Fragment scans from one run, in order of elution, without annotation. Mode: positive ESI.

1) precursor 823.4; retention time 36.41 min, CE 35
395.3   17.4
443.2   26.4
548.9   55.9
553.4   100.0
554.2   35.7
558.7   64.4
650.7   16.5
669.2   17.7
682.7   35.6
695.1   21.1
717.5   16.9
747.7   27.7
760.9   16.0
800.6   37.8
805.2   29.2
805.9   31.5
811.1   31.2
813.9   69.2

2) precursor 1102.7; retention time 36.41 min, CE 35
339.2   11.4
485.3   29.4
486.3   28.0
504.2   6.9
514.3   7.8
607.4   10.0
608.5   8.9
647.3   36.3
648.3   32.1
665.3   100.0
666.3   92.2
891.5   8.9
892.4   14.7
971.6   8.1
1043.5   11.8
1044.5   26.1
1083.6   13.6
1084.6   54.1

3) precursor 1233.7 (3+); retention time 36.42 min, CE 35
700.2   18.0
865.2   11.9
964.2   20.1
965.3   10.0
1077.5   11.0
1092.7   40.5
1183.4   11.4
1211.9   23.3
1212.6   15.5
1366.6   100.0
1367.3   56.1
1416.4   55.2
1489.1   12.6
1489.7   86.6
1490.4   77.9
1546.6   7.2
1638.3   15.2
1638.9   18.7

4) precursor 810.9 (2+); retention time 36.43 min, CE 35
666.1   26.3
679.8   48.0
680.5   43.6
722.7   17.4
736.3   100.0
737.0   78.1
788.0   32.0
789.0   5.6
793.3   15.7
794.0   6.6
801.7   6.9
994.5   6.8
1065.4   14.6
1066.5   7.2
1164.6   28.8
1165.7   14.2
1221.6   13.4
1222.6   6.6

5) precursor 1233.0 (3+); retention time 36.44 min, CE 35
445.1   5.4
673.5   10.0
1086.3   22.0
1092.8   12.9
1193.2   4.3
1212.2   7.7
1215.4   6.8
1300.1   4.2
1307.7   14.6
1366.6   64.5
1367.4   9.1
1416.4   7.0
1489.7   100.0
1490.8   6.2
1629.1   7.7
1629.8   9.0
1638.2   20.8
1638.9   4.5

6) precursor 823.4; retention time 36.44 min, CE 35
396.4   14.1
543.5   12.6
548.3   29.1
553.5   100.0
560.5   10.3
683.2   14.9
690.9   15.0
738.8   9.4
749.6   17.9
758.6   9.6
777.3   12.4
783.1   17.7
790.7   11.9
805.2   18.5
806.2   16.3
811.2   22.7
813.7   18.9
814.6   33.4

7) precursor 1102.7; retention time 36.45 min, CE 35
339.1   5.8
485.3   16.9
486.3   17.2
504.4   6.3
607.3   7.9
608.5   5.9
647.3   22.3
648.3   23.0
665.3   99.5
666.3   100.0
891.5   6.8
892.4   10.2
971.5   9.7
989.6   6.2
1043.6   9.7
1044.4   19.5
1083.9   16.4
1084.7   44.0

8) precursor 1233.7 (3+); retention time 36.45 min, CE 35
700.0   9.9
865.2   10.5
964.3   13.5
1077.1   9.3
1086.8   11.4
1092.9   43.2
1183.9   10.4
1212.0   18.0
1212.9   9.9
1366.6   69.1
1367.3   66.4
1415.7   9.3
1416.4   31.5
1417.1   21.8
1489.6   71.8
1490.4   100.0
1638.2   10.5
1638.8   19.0

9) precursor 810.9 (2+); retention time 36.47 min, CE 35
666.1   12.1
680.1   49.9
680.9   5.2
722.7   12.3
723.5   3.2
728.1   5.4
736.6   100.0
737.4   8.6
788.1   19.1
793.3   7.6
794.1   3.1
801.6   5.0
994.4   3.2
1065.6   7.7
1164.5   18.2
1165.5   9.6
1221.6   6.5
1222.6   5.0

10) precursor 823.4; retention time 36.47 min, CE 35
366.9   6.9
457.5   22.2
479.4   8.5
548.7   56.7
553.3   100.0
553.9   28.1
691.9   11.7
700.7   14.9
726.6   6.9
729.6   8.4
732.9   15.6
740.0   24.7
740.8   8.3
742.1   16.1
747.1   14.7
802.5   7.5
810.5   12.5
813.4   24.0

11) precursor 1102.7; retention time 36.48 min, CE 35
339.3   6.3
485.4   20.3
486.4   18.6
607.3   12.7
608.4   5.7
647.4   32.4
648.4   18.7
665.2   100.0
666.3   73.5
891.4   7.8
892.5   13.9
893.5   6.5
970.5   5.7
989.7   5.2
1043.4   14.1
1044.5   19.2
1083.6   15.7
1084.6   34.9

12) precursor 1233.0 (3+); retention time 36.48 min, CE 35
865.3   11.0
962.4   9.0
1092.7   30.8
1127.0   12.8
1176.9   11.7
1182.8   15.3
1183.8   9.6
1194.6   11.8
1212.0   52.8
1366.5   56.8
1367.3   9.1
1415.9   49.5
1416.8   11.3
1489.2   28.2
1489.9   100.0
1547.2   10.0
1629.2   22.5
1638.8   24.2

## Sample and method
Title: Comparison of leaf metabolites among spinach varieties 2
